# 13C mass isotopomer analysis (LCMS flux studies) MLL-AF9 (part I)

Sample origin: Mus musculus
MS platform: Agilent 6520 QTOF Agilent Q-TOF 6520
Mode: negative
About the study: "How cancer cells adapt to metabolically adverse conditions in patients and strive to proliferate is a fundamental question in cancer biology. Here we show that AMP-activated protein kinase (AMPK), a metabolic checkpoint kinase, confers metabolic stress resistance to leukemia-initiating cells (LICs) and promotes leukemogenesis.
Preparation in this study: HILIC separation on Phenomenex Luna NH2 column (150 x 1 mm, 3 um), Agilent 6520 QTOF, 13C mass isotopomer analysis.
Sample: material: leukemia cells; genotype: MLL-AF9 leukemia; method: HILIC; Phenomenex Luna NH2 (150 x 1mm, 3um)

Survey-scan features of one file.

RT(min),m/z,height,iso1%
28.10,575.116,3.4e4,45
28.12,786.529,4.3e5,45
28.23,789.202,1.1e4,43
28.25,553.192,8.1e3,52
28.27,589.169,3.6e4,47
28.27,788.205,8.7e3,-
28.32,824.544,9.1e3,-
28.38,746.527,1.4e4,-
28.42,635.208,5.6e5,47
28.42,599.231,6.9e4,49
28.48,747.529,6.5e3,-
28.50,847.171,1.3e4,66
28.60,800.544,1.4e4,65
28.60,579.076,7.2e3,50
28.65,367.243,5.2e4,25
28.67,391.288,9.5e3,32
28.73,812.544,2.9e4,53
28.80,695.175,1.5e5,51
28.80,908.263,1.3e4,-
28.80,663.188,1.0e4,55
28.80,797.549,7.6e3,39
28.85,796.547,1.7e4,-
28.88,907.262,1.9e4,-
28.88,909.260,1.5e4,50
28.95,709.226,2.2e4,55
28.95,443.239,1.3e4,36
28.97,772.546,1.6e4,53
29.02,393.276,1.3e4,30
29.07,853.274,9.2e3,71
29.13,714.507,2.0e4,-
29.13,675.494,9.6e3,-
29.15,768.532,1.0e4,-
29.18,715.510,9.0e3,-
29.20,913.580,2.8e4,55
29.22,967.229,1.7e4,77
29.23,701.514,1.0e4,-
29.23,465.137,6.2e3,-
29.27,740.522,1.1e4,46
29.35,837.549,3.0e4,-
29.45,838.556,2.4e4,39
29.62,863.567,2.5e5,-
29.62,865.573,3.7e4,25
29.67,389.308,1.7e4,-
29.68,864.570,1.3e5,-
29.70,365.263,6.4e3,-
29.77,833.285,8.4e3,-
29.87,829.285,5.1e4,65
29.90,793.308,7.4e3,70
30.05,574.496,1.1e5,-
30.08,576.495,4.3e4,-
30.12,889.582,4.7e4,54
30.13,575.499,4.4e4,-
30.13,577.497,1.5e4,-
30.22,788.545,1.2e5,47
30.45,889.252,7.5e3,-
30.48,891.251,6.2e3,55
30.67,794.547,3.7e4,-
30.80,795.550,1.9e4,-
30.85,818.591,1.2e4,-
30.85,849.593,6.3e3,-
30.93,722.512,1.2e5,47
31.13,748.528,3.5e4,49
31.35,517.278,8.5e3,-
31.42,515.280,1.5e4,42
31.68,698.513,1.2e5,45
31.83,724.527,4.0e4,-
31.83,1023.362,8.9e3,77
31.87,700.522,1.5e4,-
31.90,750.541,9.5e3,-
31.95,725.530,1.9e4,-
32.03,774.555,1.1e4,-
32.38,822.563,1.6e4,-
32.52,726.538,7.0e3,-
32.60,820.564,3.4e4,52
32.63,823.566,7.0e3,-
32.72,791.542,1.1e4,51
32.90,790.539,2.1e4,-
34.27,890.639,9.6e3,-
